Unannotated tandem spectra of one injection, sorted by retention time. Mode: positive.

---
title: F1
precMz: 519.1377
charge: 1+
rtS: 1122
mzs: [147.0654,149.0447,167.0545,221.0843,223.0623,223.2696,261.1595,262.2530,280.2646,281.0507,299.0612,319.9029,326.9646,341.0169,344.9753,355.0713,359.0287,415.0358,500.4860,501.4945,507.7998]
intensities: [142,855,111,147,89,44,41,54,74,999,879,45,220,158,338,48,139,290,76,43,45]

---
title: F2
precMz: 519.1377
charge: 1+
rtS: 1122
mzs: [281.0472,299.0582,415.1838,501.4770,503.1012]
intensities: [509,149,20,36,999]

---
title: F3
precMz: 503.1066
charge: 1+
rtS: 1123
mzs: [147.0657,149.0449,167.0553,221.0845,239.0948,281.0509,299.0616,326.9657,341.0179,344.9763,359.0283,399.0040,415.0365]
intensities: [192,999,148,229,85,806,703,229,194,441,179,20,511]

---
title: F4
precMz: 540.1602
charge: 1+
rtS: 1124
mzs: [149.0447,150.0436,151.0415,223.0802,281.0507,282.0510,283.0479,284.0491,285.0452,299.0609,300.0621,301.0585,302.0588,303.0565,343.0156,346.9736,348.9720,361.0253,363.0219,417.0347,418.0343,419.0323]
intensities: [655,129,505,138,287,272,999,345,390,209,256,877,331,358,142,158,175,128,113,295,203,783]

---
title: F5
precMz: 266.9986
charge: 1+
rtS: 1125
mzs: [96.0301,109.0652,123.0407,123.0800,125.8451,145.1042,163.1110,169.0855,179.1052,207.1008,209.0789,209.1194,248.2670]
intensities: [177,267,309,559,165,199,187,999,280,179,564,279,183]

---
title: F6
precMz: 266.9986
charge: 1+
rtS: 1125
mzs: [123.1016,125.1559,133.1198,154.9535,161.1996,169.1776,179.1581,185.0356,191.1445,193.1297,203.2080,207.2276,209.1179,211.1452,213.2677,221.1829,225.2054,231.2009,239.0886,248.1084,249.1564,250.0805]
intensities: [229,36,44,47,60,379,73,38,40,54,110,163,282,79,39,127,149,208,76,62,999,40]

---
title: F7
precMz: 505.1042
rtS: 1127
mzs: [147.0656,149.0447,150.0435,151.0415,167.0553,221.0841,223.0812,281.0506,282.0508,283.0479,299.0611,300.0619,301.0586,328.9630,343.0154,344.9756,345.9760,346.9735,361.0253,415.0358,416.0358,417.0343]
intensities: [174,999,126,235,158,198,111,399,198,483,379,214,432,157,188,121,89,322,164,114,155,852]

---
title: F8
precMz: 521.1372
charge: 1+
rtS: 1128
mzs: [264.3240,265.2469,281.0162,282.0575,283.0122,299.1082,300.0544,300.9996,461.2468,463.2967,502.5609,503.4747,504.4966,505.1342]
intensities: [52,21,239,114,252,71,27,86,26,28,257,249,173,999]

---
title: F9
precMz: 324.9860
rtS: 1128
mzs: [123.0414,123.0805,209.0787,237.1093,289.2153,309.9599,324.9863]
intensities: [7,5,5,9,6,7,999]

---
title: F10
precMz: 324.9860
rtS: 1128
mzs: [123.1331,137.0973,151.1392,179.1507,181.0837,193.2250,209.1194,211.1518,223.2473,225.1316,237.2288,247.2016,251.2630,261.2546,264.1195,265.1681,267.1542,279.2214,283.1881,289.2406,306.2095,307.2111]
intensities: [96,78,49,62,51,60,69,68,47,40,116,43,107,57,74,214,145,135,76,132,155,999]

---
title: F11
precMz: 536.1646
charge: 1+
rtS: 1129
mzs: [147.0656,149.0448,167.0553,221.0844,223.0633,225.0426,239.0947,281.0507,299.0614,326.9652,341.0177,344.9761,355.0702,359.0280,415.0362,503.1073]
intensities: [96,564,82,147,120,37,49,999,834,106,149,200,27,140,558,34]

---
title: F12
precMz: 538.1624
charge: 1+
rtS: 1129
mzs: [147.0656,149.0448,150.0432,151.0415,167.0551,221.0842,223.0647,281.0508,282.0511,283.0479,299.0613,300.0623,301.0587,328.9631,343.0153,344.9744,345.9768,346.9736,361.0263,415.0368,416.0363,417.0348]
intensities: [133,820,77,253,110,135,122,758,374,999,677,301,781,133,192,94,85,282,168,113,162,940]

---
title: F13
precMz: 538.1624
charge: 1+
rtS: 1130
mzs: [281.0587,282.1392,283.0485,301.0686,505.0993,520.5506,521.1514,521.8079]
intensities: [59,32,103,21,388,91,999,30]

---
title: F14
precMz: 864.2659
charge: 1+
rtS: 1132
mzs: [90.9450,97.8842,149.0453,187.9261,223.0645,225.0398,237.0794,281.0495,285.0092,299.0605,341.0183,355.0700,359.0275,384.6933,415.0322,429.0869,550.4479,599.1972,644.4950,797.6805,837.2216,842.8268]
intensities: [61,66,182,64,111,86,474,233,265,192,306,999,304,64,128,131,67,80,71,69,66,80]

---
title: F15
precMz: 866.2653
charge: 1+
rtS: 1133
mzs: [355.0853,356.1446,357.1199,371.1740,372.2214,373.2011,429.1415,430.1814,431.1998,445.1598,446.1641,447.1606,503.1173,504.1631,505.2195,521.3141,577.2964,578.1915,579.1573,816.4996,817.3290,831.3865]
intensities: [336,174,249,68,61,54,47,39,86,78,67,83,47,60,147,40,50,42,120,315,999,241]

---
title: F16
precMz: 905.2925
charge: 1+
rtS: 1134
mzs: [589.4340,603.3555,617.4622,631.4710,659.0618,675.4651,677.4509,683.0452,689.4668,701.4132,717.4122,775.5205,817.0002,844.6216,845.5165,847.5860,861.3699,869.0026,869.8890,886.5557,887.6685,888.7983]
intensities: [149,182,106,113,106,106,127,194,135,97,99,297,479,247,208,110,98,97,143,300,999,328]

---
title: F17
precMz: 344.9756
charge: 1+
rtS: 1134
mzs: [123.1472,193.2167,213.1783,225.1964,227.1573,241.1045,245.1755,255.2804,256.2542,257.2100,262.9951,269.2873,271.2343,283.2508,285.1533,287.2163,289.2150,299.1708,301.1937,309.1685,327.2667,328.2606]
intensities: [77,62,124,64,103,60,87,170,100,97,117,67,118,112,324,79,65,140,60,158,999,207]

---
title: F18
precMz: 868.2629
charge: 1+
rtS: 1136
mzs: [355.1003,356.0417,357.1092,357.9958,359.1824,373.1930,431.1041,446.2072,447.2094,449.1526,504.1412,505.1821,506.2517,507.2418,580.1876,581.2144,808.6688,817.9417,818.7249,819.3412,833.3630,851.7966]
intensities: [118,134,330,76,51,61,66,41,77,50,39,92,74,40,49,109,54,136,224,999,231,43]

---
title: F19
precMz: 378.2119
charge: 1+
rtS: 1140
mzs: [95.0775,97.0449,99.0624,101.1329,111.0886,113.0246,115.0562,123.1470,141.0797,153.0809,157.0372,195.1898,248.1709,315.0437,317.9951,320.1505,332.2592,334.2087,342.0905,343.2302,360.1787,361.1468]
intensities: [79,216,349,126,169,231,302,194,190,80,244,111,210,90,326,82,94,91,112,184,999,631]

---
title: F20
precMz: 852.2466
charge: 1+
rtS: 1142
mzs: [223.0948,225.1438,267.0511,281.0570,285.0740,297.0746,299.1983,309.2858,341.0187,355.1464,371.1194,429.1602,445.1395,519.1720,577.4508,593.0504,701.3845,722.5629,791.7913,792.5369,833.9863,834.8220]
intensities: [85,75,142,198,74,226,90,51,258,518,895,438,999,366,49,73,125,86,63,79,111,120]

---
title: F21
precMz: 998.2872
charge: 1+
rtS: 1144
mzs: [267.1452,281.0081,285.1430,299.0929,341.0925,355.1172,359.0375,371.1478,429.0746,429.8193,445.2073,503.0939,519.2401,593.2438,651.1730,725.3807,740.9532,946.4545,947.4104,961.2709,962.1632,963.2556]
intensities: [36,133,26,47,105,265,37,169,521,37,215,458,57,24,39,33,37,32,27,56,148,999]

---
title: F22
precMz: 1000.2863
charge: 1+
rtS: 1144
mzs: [281.1035,282.0298,355.1595,356.1533,357.1573,371.1444,372.1727,373.1403,429.1075,430.1917,431.1358,445.1620,446.1958,503.0981,504.1860,505.2064,520.2289,521.1911,727.1851,963.2913,964.4839,965.3004]
intensities: [86,66,173,104,107,96,85,80,235,128,194,65,59,187,119,262,51,62,72,80,292,999]

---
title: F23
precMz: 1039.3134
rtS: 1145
mzs: [339.2664,435.2693,438.2751,441.3859,480.4202,500.2704,599.5911,692.4366,708.4386,758.3549,767.5952,783.3978,791.6197,867.5997,877.1602,889.9379,942.0963,975.8391,997.0325,999.2657,1000.4917,1010.6085]
intensities: [631,621,602,633,611,691,648,793,878,736,838,566,716,565,773,999,774,643,858,701,918,647]

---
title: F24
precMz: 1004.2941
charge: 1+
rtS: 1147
mzs: [969.0896]
intensities: [999]

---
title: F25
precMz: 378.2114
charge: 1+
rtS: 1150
mzs: [95.0172,97.0723,99.0719,101.0840,111.0647,113.1003,115.0610,123.0942,137.1285,141.1358,157.0950,171.1278,195.1139,231.0441,248.2241,301.1651,318.2420,319.3228,342.2014,343.1751,360.1222,361.1526]
intensities: [117,187,441,158,89,137,331,103,129,121,199,133,81,78,241,88,237,98,112,200,999,604]

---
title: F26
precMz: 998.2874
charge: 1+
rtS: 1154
mzs: [281.1076,341.1191,355.0968,356.1121,371.2196,372.1251,429.1263,430.1384,445.3062,446.0331,503.1460,504.0992,651.1990,726.3103,869.7939,898.6205,914.2452,948.3950,962.9620,964.1565,980.8297,981.9854]
intensities: [177,103,250,113,141,95,272,380,123,151,310,348,57,55,75,49,54,55,258,999,48,72]

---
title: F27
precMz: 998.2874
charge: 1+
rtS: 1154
mzs: [266.9326,280.9846,297.0608,341.1147,355.0903,371.0750,429.1616,445.2080,503.0328,519.1219,593.2544,724.9535,741.2435,743.5785,868.6057,938.6299,947.1682,961.8323,962.7144,963.3303,979.9332,980.9759]
intensities: [46,88,46,102,453,222,616,246,571,139,48,69,65,43,52,89,77,182,223,999,45,108]

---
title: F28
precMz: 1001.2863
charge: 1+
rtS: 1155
mzs: [282.1533,351.3583,355.3381,356.1734,358.2389,366.4287,371.1440,431.0981,432.1003,467.2488,504.2784,505.3699,506.0897,595.3801,635.5842,652.9463,713.5838,813.6719,887.3320,941.5609,944.0735,966.2313]
intensities: [81,89,104,93,74,79,85,223,87,99,128,78,117,88,81,74,85,90,101,172,93,999]

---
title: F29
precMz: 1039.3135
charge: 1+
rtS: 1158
mzs: [539.1973,735.4940,740.0218,757.6719,767.8442,777.4848,807.5605,837.5328,909.4151,945.3623,951.0682,954.4319,963.4009,978.7520,979.7780,981.4222,995.1531,1003.5652,1007.5435,1013.0820,1021.1557,1021.9064]
intensities: [267,375,264,421,262,267,287,350,634,266,668,281,272,290,331,647,352,350,488,282,630,999]

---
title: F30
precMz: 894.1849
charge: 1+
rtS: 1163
mzs: [143.1384,147.0656,149.0448,150.0432,167.0565,221.0838,222.0854,225.0431,239.0946,276.1429,281.0474,299.0629,460.9494,461.9508,534.9720,535.9664,594.9362,595.9359,609.9879,668.9564,669.9540,830.5070]
intensities: [55,100,783,96,113,287,121,129,93,57,117,112,213,162,272,325,264,521,67,299,999,61]

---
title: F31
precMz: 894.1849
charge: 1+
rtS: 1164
mzs: [758.1232,845.3253,846.2061,858.6533,860.1546,860.9527,862.1688,877.5477,878.2557]
intensities: [52,28,300,23,999,29,171,134,576]

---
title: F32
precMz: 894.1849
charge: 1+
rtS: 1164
mzs: [147.0653,149.0446,167.0547,221.0840,225.0430,239.0945,266.9992,281.0500,285.0090,299.0619,341.0168,344.9776,355.0686,359.0259,400.9836,418.9922,460.9502,475.0020,534.9691,594.9353,608.9882,668.9544]
intensities: [130,814,105,327,141,119,45,161,110,141,63,52,48,62,222,49,344,85,496,664,102,999]

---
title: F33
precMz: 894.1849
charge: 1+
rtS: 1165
mzs: [757.0839,845.1354,859.1378,859.8120,861.0921,875.6482,877.1262]
intensities: [63,319,999,23,168,29,668]

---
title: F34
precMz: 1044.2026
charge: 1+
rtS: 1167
mzs: [905.1735,979.1031,992.2502,993.1643,993.8759,1007.7992,1009.0240,1009.9027,1011.2507,1026.0055,1027.0297]
intensities: [97,29,90,999,44,22,678,32,25,44,33]

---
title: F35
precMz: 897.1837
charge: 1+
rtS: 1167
mzs: [760.1967,848.0945,861.4212,862.2637,864.1376,878.9504,880.1780]
intensities: [40,353,160,999,194,91,927]

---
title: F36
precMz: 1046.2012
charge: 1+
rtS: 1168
mzs: [907.1965,993.4802,995.1147,1010.5219,1011.2083,1013.0891,1027.9261,1029.0083]
intensities: [41,25,999,173,358,30,22,67]

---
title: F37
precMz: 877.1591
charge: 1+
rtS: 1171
mzs: [461.2061,577.5010,595.0477,603.5450,617.4542,633.2217,689.4745,733.2865,746.5093,747.5356,757.2447,771.1192,787.0587,788.8919,789.6530,816.6298,817.4805,819.4072,845.2120,859.0458,859.8424,860.6969]
intensities: [99,560,126,305,132,116,107,99,153,294,191,742,704,253,159,144,239,178,385,999,655,211]

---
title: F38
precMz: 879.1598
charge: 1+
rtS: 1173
mzs: [577.4606,579.5025,605.6376,675.4949,679.5568,691.4788,748.5359,749.5061,759.0199,772.1465,773.1956,788.2612,789.1662,790.2244,791.1835,818.9282,819.8445,846.4027,847.3185,860.9920,861.8384,862.6469]
intensities: [168,190,226,142,144,191,164,344,260,188,901,239,882,167,220,384,269,205,388,873,999,253]

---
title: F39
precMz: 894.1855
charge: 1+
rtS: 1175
mzs: [771.0810,786.5481,787.1550,845.1814,859.0688,861.1307,876.0970,877.1376,878.2775]
intensities: [85,55,324,70,116,43,155,999,22]

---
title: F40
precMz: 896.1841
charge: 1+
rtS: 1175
mzs: [772.6404,773.2649,787.3071,788.2629,789.1889,847.1819,861.1673,863.2508,877.2897,878.6533,879.2853,880.0016]
intensities: [39,106,26,73,411,86,140,74,40,506,999,46]

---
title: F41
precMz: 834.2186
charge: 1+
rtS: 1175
mzs: [149.0448,207.0325,223.0635,225.0430,266.9990,281.0509,285.0094,297.0810,299.0616,341.0179,355.0698,359.0283,371.1011,429.0882]
intensities: [60,30,271,124,92,308,278,21,286,214,999,204,49,78]

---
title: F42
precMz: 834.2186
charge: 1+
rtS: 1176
mzs: [207.1101,223.0297,266.9903,268.9811,281.0498,285.0217,297.0327,298.9816,341.0151,355.0735,359.0688,371.0680,371.7762,429.0688,445.0961,445.7598,447.0502,503.2166,519.2384,521.0727,816.5637,817.7479]
intensities: [26,65,135,35,103,70,26,36,243,668,60,999,31,710,711,31,111,20,37,25,25,25]

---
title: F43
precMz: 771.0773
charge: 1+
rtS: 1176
mzs: [147.0655,149.0448,167.0553,221.0841,225.0425,239.0945,281.0511,285.0094,299.0611,326.9670,341.0152,344.9763,359.0264,400.9857,418.9950,460.9511,475.0020,534.9675,594.9365,608.9871,612.9516,683.0112]
intensities: [114,596,100,236,74,81,126,44,126,23,35,55,32,72,27,383,56,38,999,94,27,23]

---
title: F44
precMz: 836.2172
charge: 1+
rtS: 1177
mzs: [149.0449,223.0633,224.0630,225.0438,266.9992,281.0507,282.0514,283.0476,285.0091,286.0107,287.0073,299.0612,300.0608,301.0579,341.0182,343.0152,355.0694,356.0701,357.0672,359.0277,361.0250,429.0897]
intensities: [89,331,80,178,120,418,131,170,332,88,111,367,142,109,165,115,999,465,670,197,113,74]

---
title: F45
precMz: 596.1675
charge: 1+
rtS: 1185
mzs: [147.0656,149.0449,167.0554,221.0845,239.0948,266.9992,281.0510,285.0095,299.0616,326.9654,344.9763,355.0699,400.9847,415.0364,418.9953,489.0545]
intensities: [25,143,22,299,110,86,175,259,165,21,39,999,143,102,53,21]

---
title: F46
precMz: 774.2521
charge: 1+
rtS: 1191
mzs: [147.0660,149.0447,184.0727,221.0841,223.0635,225.0431,266.9988,281.0508,285.0093,297.0835,299.0615,341.0178,355.0698,359.0282,371.1006,429.0893]
intensities: [25,75,27,36,125,82,95,253,282,25,216,280,999,275,50,94]

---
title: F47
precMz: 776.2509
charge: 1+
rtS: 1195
mzs: [149.0449,223.0640,225.0434,266.9987,281.0510,282.0517,283.0479,285.0091,286.0101,287.0053,299.0606,300.0622,301.0579,341.0171,342.0192,343.0153,355.0699,356.0703,357.0675,359.0286,360.0286,361.0257]
intensities: [171,187,109,112,359,126,157,367,117,186,279,92,120,299,152,261,999,484,872,207,196,202]

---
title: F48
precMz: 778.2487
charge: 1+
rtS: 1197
mzs: [299.0524,355.1390,356.1875,357.0703,358.1556,359.1379,371.0911,372.1887,373.1065,374.1875,375.0896,431.0878,433.0941,446.1125,447.1364,448.1024,449.0983,521.2579,522.1917,523.1724,759.8093,760.6330]
intensities: [256,179,287,491,222,190,379,373,831,277,309,312,217,310,999,537,685,264,198,221,217,294]

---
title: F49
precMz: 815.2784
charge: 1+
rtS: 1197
mzs: [123.0412,133.8928,184.0730,227.1084,271.0501,303.3127,401.3889,596.0881,656.5322,679.8864,796.5735,797.5759]
intensities: [480,271,999,251,258,256,240,242,332,256,784,802]

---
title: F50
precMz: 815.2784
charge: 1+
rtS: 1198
mzs: [184.1100,455.2486,471.4089,498.9970,513.2746,571.3683,599.7057,627.6072,643.5315,657.2382,669.4660,685.2325,727.4314,741.5115,754.8127,755.5821,757.4726,779.4495,796.8344,797.6569,798.5912,806.7572]
intensities: [210,213,185,173,261,197,197,193,210,177,239,755,428,314,248,735,322,243,852,999,199,311]

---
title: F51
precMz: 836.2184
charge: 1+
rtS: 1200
mzs: [505.2516,563.5852,592.4777,605.5125,697.2089,706.6239,720.2726,728.2220,729.2043,745.2902,776.5845,777.6415,787.2812,800.3087,801.4762,803.3151,817.8745,819.0427,819.8174]
intensities: [20,21,34,21,20,22,20,27,74,22,59,32,58,37,37,33,49,999,27]

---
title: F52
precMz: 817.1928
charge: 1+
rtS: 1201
mzs: [221.0642,489.1725,535.0741,549.0615,563.1326,595.0600,608.9959,623.0316,687.5057,696.5012,697.1484,710.5202,711.1651,726.1797,727.1525,727.8635,729.0943,757.3635,785.1178,799.0939,799.8089,801.0133]
intensities: [55,30,34,34,27,35,39,204,35,26,296,120,999,83,818,36,92,47,436,344,65,106]

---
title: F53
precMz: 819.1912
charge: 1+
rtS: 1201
mzs: [221.0637,565.1683,597.0825,625.1044,689.5610,698.1531,699.1077,711.2305,712.3458,713.1833,727.1984,728.2903,729.2192,730.2772,731.1165,759.6301,783.6415,786.4069,787.2118,801.2455,802.4010,803.2661]
intensities: [36,36,33,154,46,62,321,97,219,999,93,166,777,28,69,69,30,79,480,586,38,114]

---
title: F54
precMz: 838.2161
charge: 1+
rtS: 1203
mzs: [407.8128,506.2894,648.3405,650.5900,708.4830,731.0974,747.2294,750.5729,753.0896,761.6551,778.2564,779.6059,780.4197,785.6148,789.2327,791.7018,794.1102,805.2623,819.0988,820.0668,821.2063,822.5197]
intensities: [40,93,80,39,37,78,121,39,68,53,51,49,44,55,59,47,41,47,50,157,999,61]

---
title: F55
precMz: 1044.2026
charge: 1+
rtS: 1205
mzs: [429.3391,800.5042,867.9755,891.3152,905.3682,914.4627,927.5013,955.9193,959.3574,979.2430,984.2303,985.0027,993.1793,994.1063,995.2223,1009.0142,1009.8462,1011.2661,1025.1638,1026.1328,1027.2438,1037.6495]
intensities: [35,35,43,107,45,36,58,43,81,166,130,43,456,40,37,999,42,49,39,178,254,38]

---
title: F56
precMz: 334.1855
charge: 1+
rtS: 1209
mzs: [97.1322,99.1152,101.0766,113.0424,115.1435,131.1589,139.1092,149.1044,155.1990,157.1490,167.1289,169.1566,171.1490,215.1829,257.1937,267.2711,274.1404,298.2870,299.2408,306.2696,316.2894,317.1565]
intensities: [205,148,362,189,225,88,104,165,95,166,141,236,368,229,126,70,195,79,190,109,774,999]

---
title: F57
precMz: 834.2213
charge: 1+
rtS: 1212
mzs: [184.1137,355.1270,356.1666,371.1049,429.1675,431.0920,444.9941,503.0995,504.9130,711.1090,727.2596,742.3785,743.1944,744.9034,773.6230,774.6206,775.7377,798.5757,799.3949,815.7693,816.6471,817.3966]
intensities: [173,203,109,364,216,160,98,228,501,109,316,132,458,110,209,281,136,181,99,237,479,999]

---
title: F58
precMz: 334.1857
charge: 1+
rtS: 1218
mzs: [95.0839,97.0626,99.0806,101.0093,111.0907,115.0981,149.0485,157.1728,169.0659,171.0691,204.1384,215.2070,243.0534,257.1335,271.2248,274.2169,288.2325,290.2408,299.2177,306.2324,316.1435,317.1110]
intensities: [89,293,138,278,147,209,126,265,193,291,110,210,93,97,84,294,136,118,189,118,847,999]

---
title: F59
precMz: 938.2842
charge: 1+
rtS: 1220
mzs: [149.0442,192.9176,195.8249,221.0835,223.0640,225.0426,237.0790,239.0923,266.9988,272.1599,281.0510,285.0093,299.0616,311.0987,341.0173,355.0695,359.0279,371.1039,429.0877,502.1711,738.3610,747.4774]
intensities: [199,32,33,74,134,116,718,42,121,32,273,358,200,33,412,999,398,37,107,31,33,33]

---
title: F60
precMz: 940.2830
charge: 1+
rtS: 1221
mzs: [341.1040,342.9976,355.0759,356.0670,357.1047,371.1356,373.1242,429.1000,430.1178,431.1166,445.1028,446.1780,447.1490,503.1782,505.2324,521.2348,653.1762,875.2853,889.1474,890.2237,891.2571,905.2767]
intensities: [47,35,210,103,135,69,53,346,222,323,71,49,76,34,45,36,44,36,48,165,999,237]

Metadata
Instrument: LTQ Velos ETD
This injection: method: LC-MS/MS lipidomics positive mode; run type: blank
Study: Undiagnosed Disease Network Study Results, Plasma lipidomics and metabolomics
